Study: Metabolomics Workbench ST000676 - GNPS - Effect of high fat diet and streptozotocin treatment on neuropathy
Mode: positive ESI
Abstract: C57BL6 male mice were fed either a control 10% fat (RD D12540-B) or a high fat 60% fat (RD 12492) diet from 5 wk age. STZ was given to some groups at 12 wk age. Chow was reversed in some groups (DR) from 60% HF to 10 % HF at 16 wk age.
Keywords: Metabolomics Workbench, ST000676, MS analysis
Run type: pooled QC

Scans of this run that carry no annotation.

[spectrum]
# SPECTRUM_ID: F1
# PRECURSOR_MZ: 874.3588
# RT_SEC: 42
119.0854 (2%) 415.2126 (14%) 432.2404 (8%) 443.2075 (17%) 454.1630 (1%)
455.1735 (2%) 456.1678 (1%) 457.1767 (1%) 458.1722 (1%) 459.1770 (4%)
459.2546 (1%) 459.3018 (1%) 460.1655 (1%) 460.1822 (2%) 460.2372 (15%)
460.3177 (1%) 874.3621 (100%)

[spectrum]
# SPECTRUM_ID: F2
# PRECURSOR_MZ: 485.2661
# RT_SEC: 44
71.0619 (33%) 449.3504 (1%) 467.3510 (2%) 483.7090 (2%) 485.2652 (100%)

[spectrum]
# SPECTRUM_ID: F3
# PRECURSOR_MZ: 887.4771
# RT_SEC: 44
437.1887 (6%) 453.1659 (4%) 473.1584 (8%) 473.2625 (100%) 851.3909 (23%)

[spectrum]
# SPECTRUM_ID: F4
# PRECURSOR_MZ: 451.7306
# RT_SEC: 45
223.1024 (18%) 239.1512 (74%) 398.3167 (24%) 415.3301 (49%) 416.3447 (73%)
433.2957 (25%) 434.3084 (100%)

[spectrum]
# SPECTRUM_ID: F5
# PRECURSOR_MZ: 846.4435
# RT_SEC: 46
119.0862 (9%) 281.1395 (7%) 415.2127 (100%) 432.2396 (32%) 846.4451 (17%)

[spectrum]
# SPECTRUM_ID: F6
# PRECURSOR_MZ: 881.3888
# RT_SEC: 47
453.1684 (30%) 467.1841 (100%) 881.3867 (31%)

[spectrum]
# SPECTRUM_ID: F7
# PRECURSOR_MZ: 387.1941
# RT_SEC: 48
175.0159 (25%) 231.0789 (4%) 275.0697 (8%) 313.1203 (6%) 314.1243 (16%)
331.1321 (79%) 370.1859 (21%) 387.1963 (100%)

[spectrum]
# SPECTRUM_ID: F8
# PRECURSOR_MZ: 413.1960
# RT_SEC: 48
105.0687 (3%) 107.0874 (4%) 111.0442 (8%) 115.0717 (4%) 119.0833 (5%)
119.0936 (4%) 129.0562 (3%) 133.0660 (71%) 263.1297 (19%) 279.1227 (55%)
395.1808 (13%) 396.2643 (3%) 396.3052 (13%) 413.1981 (100%)

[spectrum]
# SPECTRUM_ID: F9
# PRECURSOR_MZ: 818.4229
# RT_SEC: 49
119.0868 (5%) 331.1324 (11%) 387.1917 (100%) 404.2210 (26%) 415.2129 (41%)
432.2423 (15%) 818.4226 (43%)

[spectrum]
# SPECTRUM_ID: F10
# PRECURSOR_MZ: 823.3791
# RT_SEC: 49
409.1726 (22%) 437.1947 (100%) 823.3795 (65%)

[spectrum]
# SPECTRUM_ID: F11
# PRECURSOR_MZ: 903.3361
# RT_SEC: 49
453.1616 (17%) 488.2824 (3%) 489.1358 (49%) 489.2840 (5%) 489.3222 (3%)
489.3522 (6%) 867.3683 (38%) 903.3434 (100%)

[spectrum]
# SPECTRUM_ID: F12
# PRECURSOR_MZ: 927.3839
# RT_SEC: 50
453.1624 (20%) 513.1814 (100%) 867.3622 (66%) 927.3764 (91%)

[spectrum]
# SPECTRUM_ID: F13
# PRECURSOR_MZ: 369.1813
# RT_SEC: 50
83.0506 (12%) 173.0933 (5%) 175.0173 (6%) 227.0480 (5%) 257.0583 (9%)
313.1206 (100%) 352.2728 (5%) 369.1843 (81%)

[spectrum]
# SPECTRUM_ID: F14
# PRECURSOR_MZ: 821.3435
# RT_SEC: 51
407.1433 (8%) 407.1846 (72%) 437.1942 (100%) 453.1671 (81%)

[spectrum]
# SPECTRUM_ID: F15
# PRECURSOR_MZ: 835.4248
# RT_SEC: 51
420.1957 (6%) 421.2178 (100%) 437.1942 (58%)

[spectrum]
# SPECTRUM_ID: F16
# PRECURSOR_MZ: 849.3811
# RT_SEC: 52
415.2140 (8%) 416.2179 (14%) 417.2186 (16%) 418.2220 (7%) 433.2435 (6%)
434.2481 (6%) 435.1614 (100%) 437.1957 (29%) 453.1689 (10%) 849.3810 (45%)

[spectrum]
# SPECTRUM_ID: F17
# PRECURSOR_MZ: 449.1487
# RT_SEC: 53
120.0876 (4%) 147.1146 (5%) 261.0017 (8%) 337.0209 (35%) 391.1612 (4%)
393.0855 (79%) 403.3278 (9%) 413.3358 (4%) 431.3501 (16%) 449.1499 (100%)

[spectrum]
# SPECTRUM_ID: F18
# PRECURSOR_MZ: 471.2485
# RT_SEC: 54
59.0629 (19%) 74.0964 (5%) 89.0629 (5%) 102.1304 (5%) 103.1279 (3%)
119.0905 (4%) 221.1384 (4%) 327.1936 (11%) 328.1931 (4%) 328.2043 (9%)
390.3486 (3%) 418.3541 (4%) 436.3610 (10%) 453.1547 (8%) 453.1894 (6%)
453.3576 (12%) 454.3453 (22%) 471.2520 (100%)

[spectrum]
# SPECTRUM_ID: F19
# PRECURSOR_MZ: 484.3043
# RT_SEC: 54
88.1131 (28%) 279.2306 (2%) 283.1700 (1%) 325.2688 (1%) 385.3539 (1%)
389.3401 (4%) 395.3260 (1%) 395.3477 (2%) 403.3560 (6%) 413.3399 (13%)
431.3539 (20%) 449.3593 (20%) 467.3719 (14%) 484.3017 (100%)

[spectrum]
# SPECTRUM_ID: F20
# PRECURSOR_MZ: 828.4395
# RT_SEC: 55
119.0851 (12%) 263.1287 (11%) 397.2012 (88%) 414.2298 (100%) 415.2134 (28%)
432.2406 (20%) 828.4345 (59%)

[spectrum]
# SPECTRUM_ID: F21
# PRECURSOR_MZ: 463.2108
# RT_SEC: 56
59.0630 (14%) 120.0904 (2%) 121.0964 (4%) 136.0796 (1%) 331.2336 (2%)
342.0192 (2%) 380.9558 (2%) 381.1059 (4%) 399.3271 (7%) 403.1365 (2%)
403.2187 (8%) 403.2542 (2%) 422.1812 (8%) 422.2151 (3%) 427.3282 (2%)
445.3286 (4%) 446.3295 (1%) 463.2148 (100%)

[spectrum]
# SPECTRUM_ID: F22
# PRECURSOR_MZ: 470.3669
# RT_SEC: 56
74.0978 (5%) 89.0606 (4%) 102.1278 (3%) 133.0834 (9%) 177.1119 (4%)
184.0709 (5%) 185.0792 (3%) 186.0755 (2%) 221.1358 (3%) 259.2285 (4%)
327.2131 (4%) 389.3355 (3%) 399.3173 (3%) 417.3385 (10%) 429.1454 (5%)
435.3425 (11%) 453.3466 (39%) 470.3703 (100%)

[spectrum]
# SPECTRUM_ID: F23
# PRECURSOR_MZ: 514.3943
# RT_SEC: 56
88.1140 (3%) 89.0618 (2%) 100.1131 (14%) 119.0867 (9%) 133.0844 (4%)
135.0824 (2%) 221.1380 (2%) 281.1430 (3%) 371.2299 (9%) 413.1949 (7%)
415.2084 (22%) 443.3549 (2%) 454.1628 (8%) 456.2903 (6%) 479.3824 (2%)
497.2563 (7%) 497.3717 (23%) 514.3959 (100%)

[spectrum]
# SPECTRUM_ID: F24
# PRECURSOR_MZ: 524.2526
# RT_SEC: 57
331.1296 (9%) 377.0938 (4%) 387.1913 (6%) 395.1028 (17%) 433.1552 (6%)
451.1631 (100%) 507.2270 (10%)

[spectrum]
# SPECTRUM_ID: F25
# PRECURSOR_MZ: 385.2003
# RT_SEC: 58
133.0651 (100%) 235.1350 (6%) 251.1293 (67%) 350.2780 (4%) 367.1949 (7%)
385.2020 (16%)

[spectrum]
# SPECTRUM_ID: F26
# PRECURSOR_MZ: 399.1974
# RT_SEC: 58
119.0857 (21%) 175.0177 (5%) 227.0475 (8%) 235.1476 (7%) 256.9673 (4%)
287.0605 (8%) 287.0742 (6%) 317.1194 (5%) 343.1321 (100%) 399.1982 (97%)

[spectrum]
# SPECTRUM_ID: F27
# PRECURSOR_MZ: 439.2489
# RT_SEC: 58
111.0428 (4%) 119.0849 (100%) 133.0647 (14%) 261.1124 (60%) 263.1300 (4%)
403.3218 (7%) 421.3240 (6%) 421.3403 (7%)

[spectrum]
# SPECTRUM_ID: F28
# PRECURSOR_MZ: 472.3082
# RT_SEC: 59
59.0635 (6%) 74.0970 (9%) 88.1139 (45%) 95.0481 (6%) 133.0675 (10%)
153.0908 (6%) 295.2245 (11%) 303.1611 (22%) 391.3423 (20%) 401.3396 (9%)
412.1221 (5%) 419.3380 (7%) 427.2000 (7%) 437.2407 (17%) 437.3393 (10%)
455.3365 (12%) 455.3695 (15%) 472.3022 (100%)

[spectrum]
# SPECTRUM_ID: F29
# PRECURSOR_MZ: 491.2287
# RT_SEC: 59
59.0627 (14%) 146.9805 (2%) 195.1080 (2%) 251.1869 (2%) 286.2361 (3%)
403.3687 (2%) 409.1929 (7%) 413.3365 (3%) 431.2410 (3%) 431.2686 (3%)
432.2246 (15%) 432.2484 (2%) 437.3437 (4%) 455.3423 (5%) 455.3589 (3%)
473.3486 (2%) 473.3691 (9%) 491.2354 (100%)

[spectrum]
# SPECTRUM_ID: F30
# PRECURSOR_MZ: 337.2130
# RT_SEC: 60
59.0622 (42%) 133.0640 (11%) 159.1172 (4%) 187.1139 (5%) 279.0919 (2%)
337.2133 (100%)

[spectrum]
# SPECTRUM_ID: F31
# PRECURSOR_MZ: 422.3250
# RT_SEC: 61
85.0292 (3%) 175.0158 (2%) 293.0373 (6%) 321.2391 (1%) 347.9927 (1%)
349.0968 (19%) 359.2990 (2%) 369.2806 (2%) 405.1610 (29%) 405.2895 (2%)
422.3287 (100%)

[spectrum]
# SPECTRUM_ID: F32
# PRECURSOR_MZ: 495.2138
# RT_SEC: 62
184.0731 (11%) 185.0758 (3%) 435.1583 (3%) 437.1909 (1%) 477.3137 (2%)
477.3910 (1%) 495.2149 (100%)

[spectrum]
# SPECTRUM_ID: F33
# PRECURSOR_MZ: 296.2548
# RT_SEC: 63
149.0233 (100%) 205.0854 (17%) 279.1613 (20%) 296.2572 (17%)

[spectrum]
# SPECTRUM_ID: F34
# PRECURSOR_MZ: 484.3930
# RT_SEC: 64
88.1130 (18%) 133.0864 (6%) 327.1987 (12%) 327.2155 (5%) 385.3451 (7%)
389.3423 (11%) 403.3581 (48%) 413.3414 (30%) 421.3651 (9%) 431.3535 (70%)
449.3633 (60%) 467.3751 (90%) 484.3900 (100%)

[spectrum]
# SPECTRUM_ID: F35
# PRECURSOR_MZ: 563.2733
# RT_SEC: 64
59.0627 (6%) 267.1738 (2%) 443.2004 (2%) 503.2348 (21%) 503.3078 (15%)
503.3222 (2%) 505.2315 (4%) 545.4014 (7%) 563.2790 (100%)

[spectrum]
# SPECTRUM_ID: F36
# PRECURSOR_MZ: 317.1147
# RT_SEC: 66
246.2326 (11%) 254.2594 (6%) 256.9644 (7%) 264.2390 (15%) 281.2513 (13%)
282.2527 (87%) 299.2537 (7%) 300.2636 (44%) 317.1157 (100%)

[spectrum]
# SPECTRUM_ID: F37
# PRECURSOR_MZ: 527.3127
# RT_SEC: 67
59.0597 (4%) 71.0635 (2%) 131.0916 (1%) 184.0872 (4%) 268.1885 (6%)
278.2187 (4%) 385.2695 (1%) 386.2673 (11%) 386.3064 (4%) 467.1647 (5%)
467.1891 (2%) 467.2364 (3%) 468.3033 (9%) 469.3164 (19%) 474.3768 (5%)
492.3868 (6%) 527.3066 (100%)

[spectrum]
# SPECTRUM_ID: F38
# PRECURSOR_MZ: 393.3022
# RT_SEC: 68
59.0621 (8%) 69.0720 (3%) 149.0247 (43%) 195.1296 (10%) 333.1654 (6%)
333.2709 (19%) 357.2716 (13%) 357.2956 (33%) 375.2763 (68%) 393.2964 (100%)

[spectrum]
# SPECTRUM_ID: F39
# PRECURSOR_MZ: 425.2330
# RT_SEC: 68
82.0756 (7%) 85.0276 (24%) 133.0635 (77%) 141.0936 (8%) 157.1000 (17%)
159.1168 (30%) 187.1120 (44%) 223.1233 (7%) 231.1103 (14%) 233.1156 (15%)
249.1156 (11%) 275.1679 (11%) 291.1624 (37%) 365.1285 (12%) 372.2971 (6%)
390.3212 (6%) 407.3457 (16%) 425.2329 (100%)

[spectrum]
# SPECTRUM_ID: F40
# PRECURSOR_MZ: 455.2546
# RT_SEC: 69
59.0635 (32%) 414.2616 (2%) 455.2543 (100%)

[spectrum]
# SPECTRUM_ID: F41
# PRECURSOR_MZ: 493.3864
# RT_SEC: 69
59.0627 (11%) 159.1163 (11%) 183.1150 (11%) 184.0670 (15%) 184.0794 (11%)
319.3065 (35%) 429.3772 (12%) 433.2627 (35%) 439.3616 (100%) 457.3459 (12%)
457.3549 (32%) 457.3735 (51%) 475.2952 (18%) 475.3804 (77%) 475.4053 (12%)
476.2999 (64%) 476.3968 (12%) 491.7793 (19%)

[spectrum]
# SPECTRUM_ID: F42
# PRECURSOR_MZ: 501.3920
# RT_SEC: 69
59.0631 (69%) 119.0845 (3%) 159.1207 (4%) 231.0996 (4%) 285.1883 (4%)
360.2418 (6%) 415.2068 (7%) 416.2087 (5%) 419.1612 (5%) 419.1925 (33%)
420.3511 (5%) 456.2705 (5%) 465.3740 (15%) 483.4009 (5%) 484.2757 (7%)
501.3955 (100%)

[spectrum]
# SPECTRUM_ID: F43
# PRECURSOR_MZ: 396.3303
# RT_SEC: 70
88.1101 (6%) 89.0616 (8%) 133.0859 (10%) 239.1533 (21%) 315.2672 (6%)
337.2040 (10%) 343.2744 (5%) 361.2654 (9%) 379.3063 (100%) 396.3293 (87%)

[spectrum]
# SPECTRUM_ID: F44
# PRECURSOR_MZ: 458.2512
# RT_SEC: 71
119.0867 (30%) 157.1401 (6%) 161.1285 (11%) 162.1360 (8%) 263.2402 (8%)
321.1356 (9%) 359.3274 (7%) 377.3417 (28%) 379.2798 (10%) 387.3261 (18%)
405.3341 (29%) 405.3586 (5%) 423.3335 (6%) 423.3487 (13%) 440.3604 (7%)
441.2276 (100%) 441.3558 (33%) 458.2550 (28%)

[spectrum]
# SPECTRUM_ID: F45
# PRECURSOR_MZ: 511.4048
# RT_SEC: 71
195.1373 (5%) 203.1792 (4%) 255.1255 (6%) 291.2350 (6%) 366.2744 (5%)
440.3643 (7%) 457.3780 (10%) 458.3535 (6%) 475.3916 (9%) 476.2222 (6%)
476.3694 (10%) 476.3859 (41%) 493.3704 (38%) 493.3941 (7%) 494.3750 (6%)
494.4018 (36%) 494.4239 (9%) 511.4024 (100%)

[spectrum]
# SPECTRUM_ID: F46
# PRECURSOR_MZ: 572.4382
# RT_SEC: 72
125.0041 (5%) 184.0725 (100%) 239.1638 (11%) 295.2218 (6%) 490.2972 (4%)
501.4006 (8%) 519.3657 (5%) 519.4171 (11%) 537.4111 (23%) 555.4221 (30%)
572.4351 (71%)

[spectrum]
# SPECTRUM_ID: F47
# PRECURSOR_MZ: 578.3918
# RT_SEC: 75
184.0728 (13%) 502.3287 (6%) 520.3407 (100%) 578.3932 (18%)

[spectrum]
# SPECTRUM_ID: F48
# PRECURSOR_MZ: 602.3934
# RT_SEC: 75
184.0724 (11%) 544.3408 (100%) 602.3905 (18%)

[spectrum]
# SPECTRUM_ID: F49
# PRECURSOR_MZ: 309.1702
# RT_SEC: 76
105.0709 (18%) 131.0732 (4%) 131.0934 (6%) 133.0654 (100%) 144.0946 (11%)
148.1185 (5%) 151.0948 (5%) 159.0796 (6%) 159.1190 (24%) 184.0697 (12%)
187.1120 (7%) 201.0943 (12%) 231.1012 (81%) 240.1040 (8%) 249.1137 (37%)
291.1878 (5%) 292.2534 (8%) 309.1726 (61%)

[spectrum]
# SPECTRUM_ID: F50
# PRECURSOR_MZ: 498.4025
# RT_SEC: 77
89.0613 (4%) 133.0846 (7%) 177.1136 (6%) 277.2119 (1%) 327.2017 (34%)
330.8428 (2%) 372.9807 (4%) 427.3495 (6%) 445.3430 (3%) 463.3759 (2%)
481.3755 (25%) 498.4051 (100%)

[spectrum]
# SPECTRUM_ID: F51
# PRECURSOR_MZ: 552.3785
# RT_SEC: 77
184.0723 (11%) 494.3229 (100%) 517.4031 (4%) 535.3895 (6%) 552.3749 (19%)

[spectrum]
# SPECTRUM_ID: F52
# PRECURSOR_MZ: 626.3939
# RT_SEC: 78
184.0728 (6%) 568.3372 (100%) 626.3915 (14%)

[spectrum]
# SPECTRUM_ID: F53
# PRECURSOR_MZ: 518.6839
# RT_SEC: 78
104.1053 (25%) 119.0976 (15%) 124.9962 (23%) 159.0633 (13%) 184.0728 (100%)
381.3141 (53%) 415.2059 (23%) 427.2098 (19%) 455.1777 (15%) 459.2254 (28%)
459.2436 (59%) 483.3103 (20%) 483.3708 (15%) 494.3463 (15%) 500.3569 (31%)
500.3714 (69%) 501.3746 (31%) 502.3317 (26%)

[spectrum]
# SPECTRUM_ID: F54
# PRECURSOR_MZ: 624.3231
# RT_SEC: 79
461.2055 (26%) 483.2485 (35%) 503.1873 (7%) 507.2584 (4%) 542.3226 (100%)
564.2300 (6%) 564.3174 (16%) 607.4633 (7%) 624.3198 (100%)

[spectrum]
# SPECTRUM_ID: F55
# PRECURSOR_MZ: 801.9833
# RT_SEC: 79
483.2537 (28%) 520.3416 (11%) 542.3243 (100%) 801.9761 (21%)

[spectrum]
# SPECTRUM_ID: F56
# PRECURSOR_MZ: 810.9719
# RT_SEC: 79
104.1024 (1%) 104.1104 (2%) 184.0778 (2%) 502.3353 (3%) 521.7872 (2%)
542.3446 (1%) 543.3255 (3%) 551.3056 (4%) 558.2941 (12%) 810.9785 (100%)

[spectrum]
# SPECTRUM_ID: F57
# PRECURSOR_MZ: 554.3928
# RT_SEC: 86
184.0733 (33%) 496.3410 (100%) 554.3948 (18%)

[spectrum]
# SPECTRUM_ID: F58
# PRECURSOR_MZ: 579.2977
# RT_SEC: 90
184.0709 (12%) 301.1382 (100%) 460.2592 (9%) 503.3315 (12%) 518.3131 (7%)
519.3227 (19%) 520.3414 (24%) 521.3429 (99%)

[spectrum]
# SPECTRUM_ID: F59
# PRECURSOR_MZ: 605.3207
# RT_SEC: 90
59.0641 (4%) 184.0700 (7%) 529.3362 (5%) 545.3004 (9%) 546.3470 (5%)
547.3595 (96%) 605.3219 (100%)

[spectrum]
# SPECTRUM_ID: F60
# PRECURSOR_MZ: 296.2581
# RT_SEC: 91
149.0231 (100%) 205.0856 (15%) 279.1599 (20%) 296.2603 (6%)
